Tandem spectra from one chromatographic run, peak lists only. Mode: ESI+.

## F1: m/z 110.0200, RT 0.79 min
n;m/z;RA
1;108.021;57
2;99.016;76
3;90.009;43
4;87.004;100

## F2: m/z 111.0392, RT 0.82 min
n;m/z;RA
1;109.052;9
2;99.011;100
3;97.011;34
4;93.041;9
5;88.023;89
6;87.003;96
7;85.908;51

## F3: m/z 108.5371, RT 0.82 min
n;m/z;RA
1;101.861;22
2;100.107;62
3;100.048;31
4;98.882;35
5;96.011;100
6;95.014;77
7;90.953;18

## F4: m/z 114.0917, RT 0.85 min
n;m/z;RA
1;114.094;100
2;110.778;4

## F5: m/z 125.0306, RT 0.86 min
n;m/z;RA
1;125.027;100
2;106.008;98

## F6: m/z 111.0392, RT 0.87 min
n;m/z;RA
1;99.012;80
2;97.030;70
3;96.010;66
4;93.050;65
5;87.006;100
6;80.020;61
7;79.017;76

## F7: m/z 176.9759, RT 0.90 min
n;m/z;RA
1;161.973;26
2;161.005;37
3;159.972;100
4;158.003;50
5;157.980;33
6;140.962;39
7;124.998;35
8;116.978;46
9;107.994;37
10;105.036;49
11;91.085;5

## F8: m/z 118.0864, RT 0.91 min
n;m/z;RA
1;118.087;100
2;85.760;21

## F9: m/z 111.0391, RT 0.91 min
n;m/z;RA
1;99.012;43
2;90.943;38
3;88.062;6
4;88.028;100
5;88.008;41
6;87.000;56
7;79.017;50

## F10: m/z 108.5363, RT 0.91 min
n;m/z;RA
1;99.018;25
2;98.512;100
3;91.947;24
4;90.945;18
5;89.508;19

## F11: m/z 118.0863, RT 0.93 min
n;m/z;RA
1;118.086;100
2;90.793;18

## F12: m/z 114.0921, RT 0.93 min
n;m/z;RA
1;114.092;100
2;113.053;5

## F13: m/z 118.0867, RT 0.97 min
n;m/z;RA
1;118.562;4
2;118.190;8
3;118.085;100
4;116.963;14

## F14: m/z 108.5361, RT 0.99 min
n;m/z;RA
1;98.515;100
2;97.512;34
3;89.508;35

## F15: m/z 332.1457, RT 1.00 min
n;m/z;RA
1;324.927;45
2;315.274;29
3;295.199;70
4;289.042;40
5;287.941;5
6;280.931;44
7;229.025;25
8;212.006;47
9;186.894;49
10;156.883;50
11;150.074;51
12;150.066;31
13;150.060;53
14;149.060;100
15;105.040;38

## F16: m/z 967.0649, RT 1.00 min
n;m/z;RA
1;947.874;14
2;943.998;11
3;942.648;19
4;925.563;14
5;925.279;8
6;924.034;32
7;923.242;11
8;923.031;86
9;922.820;11
10;922.005;100
11;918.531;16
12;911.105;34
13;882.542;34
14;859.829;23
15;859.777;33
16;832.621;21
17;684.029;23
18;678.959;20
19;677.980;93
20;667.601;29
21;505.883;33
22;474.852;19
23;319.933;13
24;311.049;23
25;249.926;23
26;178.065;33
27;166.954;26
28;140.071;49

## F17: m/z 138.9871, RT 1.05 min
n;m/z;RA
1;138.988;41
2;136.957;36
3;120.955;35
4;116.967;49
5;102.976;100
6;98.957;55
7;84.961;47

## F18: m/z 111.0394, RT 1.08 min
n;m/z;RA
1;111.040;69
2;99.014;58
3;98.898;32
4;97.072;25
5;88.023;100
6;87.006;34

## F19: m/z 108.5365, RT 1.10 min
n;m/z;RA
1;98.858;17
2;95.012;86
3;90.945;61
4;87.004;100

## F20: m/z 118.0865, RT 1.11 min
n;m/z;RA
1;118.085;100
2;98.989;21

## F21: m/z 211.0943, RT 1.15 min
n;m/z;RA
1;194.948;34
2;193.138;47
3;187.983;49
4;185.024;58
5;166.988;42
6;149.060;100
7;139.115;52
8;133.084;49
9;106.069;53
10;105.036;37
11;83.023;45

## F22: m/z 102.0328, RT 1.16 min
n;m/z;RA
1;99.529;100
2;97.128;24
3;96.980;79
4;89.207;21
5;89.160;21
6;88.529;96
7;81.519;42

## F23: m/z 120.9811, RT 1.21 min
n;m/z;RA
1;104.582;4
2;102.969;36
3;99.532;100
4;84.956;47

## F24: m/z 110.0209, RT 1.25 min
n;m/z;RA
1;110.022;84
2;102.032;35
3;100.101;36
4;100.030;58
5;98.014;100
6;97.868;32
7;96.009;74

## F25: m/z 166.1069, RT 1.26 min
n;m/z;RA
1;166.108;43
2;163.022;65
3;150.059;60
4;148.981;100
5;148.085;40
6;143.994;46
7;141.988;41
8;125.984;53

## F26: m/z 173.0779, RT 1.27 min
n;m/z;RA
1;173.079;100
2;137.094;37
3;114.096;69
4;109.100;39

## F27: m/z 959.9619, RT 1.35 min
n;m/z;RA
1;959.960;100
2;958.042;20
3;957.778;8
4;912.017;25
5;852.894;19
6;831.027;12
7;785.718;12
8;750.819;20
9;708.948;3
10;525.812;20
11;487.941;28
12;476.929;19

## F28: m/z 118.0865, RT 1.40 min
n;m/z;RA
1;118.088;100
2;100.076;12

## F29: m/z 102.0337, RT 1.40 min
n;m/z;RA
1;92.229;19
2;79.017;100

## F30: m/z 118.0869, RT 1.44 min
n;m/z;RA
1;118.087;100
2;117.741;27
3;117.034;18

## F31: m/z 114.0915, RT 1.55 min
n;m/z;RA
1;114.119;32
2;114.090;100
3;114.055;15
4;113.022;23

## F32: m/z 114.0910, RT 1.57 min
n;m/z;RA
1;114.093;100
2;114.066;33
3;114.023;27
4;113.058;22

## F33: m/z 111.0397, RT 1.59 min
n;m/z;RA
1;96.007;100
2;91.026;100

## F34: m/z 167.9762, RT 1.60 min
n;m/z;RA
1;167.973;100
2;156.970;29
3;156.845;29
4;154.969;40
5;151.100;56
6;144.965;34

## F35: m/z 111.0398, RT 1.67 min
n;m/z;RA
1;109.040;100
2;88.025;88
3;79.020;60
4;74.977;100

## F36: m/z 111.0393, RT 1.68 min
n;m/z;RA
1;108.089;8
2;100.066;11
3;100.034;24
4;99.026;8
5;99.012;31
6;96.011;100
7;88.022;20
8;87.003;50

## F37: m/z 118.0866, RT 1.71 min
n;m/z;RA
1;118.432;7
2;118.317;11
3;118.086;100
4;117.956;26

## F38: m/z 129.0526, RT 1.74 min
n;m/z;RA
1;126.029;14
2;99.762;15
3;99.547;28
4;98.511;100
5;89.506;60

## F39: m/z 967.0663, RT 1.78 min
n;m/z;RA
1;964.236;15
2;964.131;26
3;963.613;9
4;963.502;9
5;960.733;15
6;950.403;40
7;933.952;11
8;923.447;15
9;923.320;24
10;923.000;12
11;922.007;100
12;831.078;25
13;819.343;4
14;808.946;13
15;794.934;27
16;783.708;24
17;654.989;22
18;649.855;34
19;567.866;24
20;554.992;14
21;418.887;19
22;409.943;22
23;321.934;32
24;140.069;43

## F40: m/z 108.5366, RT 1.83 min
n;m/z;RA
1;99.010;31
2;98.512;100
3;90.525;30
4;87.006;29
5;85.863;32

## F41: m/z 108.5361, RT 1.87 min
n;m/z;RA
1;94.029;20
2;90.949;68
3;87.076;19
4;87.009;100

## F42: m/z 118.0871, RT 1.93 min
n;m/z;RA
1;118.088;100
2;113.663;14
3;113.587;34
4;80.008;40

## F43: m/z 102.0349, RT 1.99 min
n;m/z;RA
1;99.529;52
2;88.022;100
3;80.300;28

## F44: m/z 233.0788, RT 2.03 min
n;m/z;RA
1;233.077;100
2;231.144;31
3;217.102;11
4;169.080;30
5;154.993;46
6;110.998;39

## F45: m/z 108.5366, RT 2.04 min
n;m/z;RA
1;98.989;6
2;98.757;7
3;98.512;100
4;97.514;26
5;96.007;12
6;89.506;29

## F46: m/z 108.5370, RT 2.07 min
n;m/z;RA
1;108.534;30
2;100.163;15
3;98.511;70
4;97.513;47
5;90.947;20
6;87.002;100

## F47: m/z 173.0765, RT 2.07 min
n;m/z;RA
1;173.078;100
2;168.817;44
3;156.965;41
4;155.070;27
5;113.102;58

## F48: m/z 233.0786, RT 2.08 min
n;m/z;RA
1;233.082;100
2;217.079;29
3;209.044;28
4;173.121;44
5;164.982;45
6;161.099;41
7;101.062;40
8;95.094;41

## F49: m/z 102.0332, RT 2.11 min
n;m/z;RA
1;99.532;100
2;92.523;38
3;90.525;49
4;89.249;22
5;88.628;19
6;88.527;42
7;88.023;99

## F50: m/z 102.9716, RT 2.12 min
n;m/z;RA
1;100.034;59
2;97.030;59
3;88.041;100
4;88.024;66

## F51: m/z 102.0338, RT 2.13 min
n;m/z;RA
1;97.029;63
2;88.023;100
3;79.019;85

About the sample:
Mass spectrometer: maXis
Run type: blank
Method: C18 positive ESI, maXis Q-TOF
Title: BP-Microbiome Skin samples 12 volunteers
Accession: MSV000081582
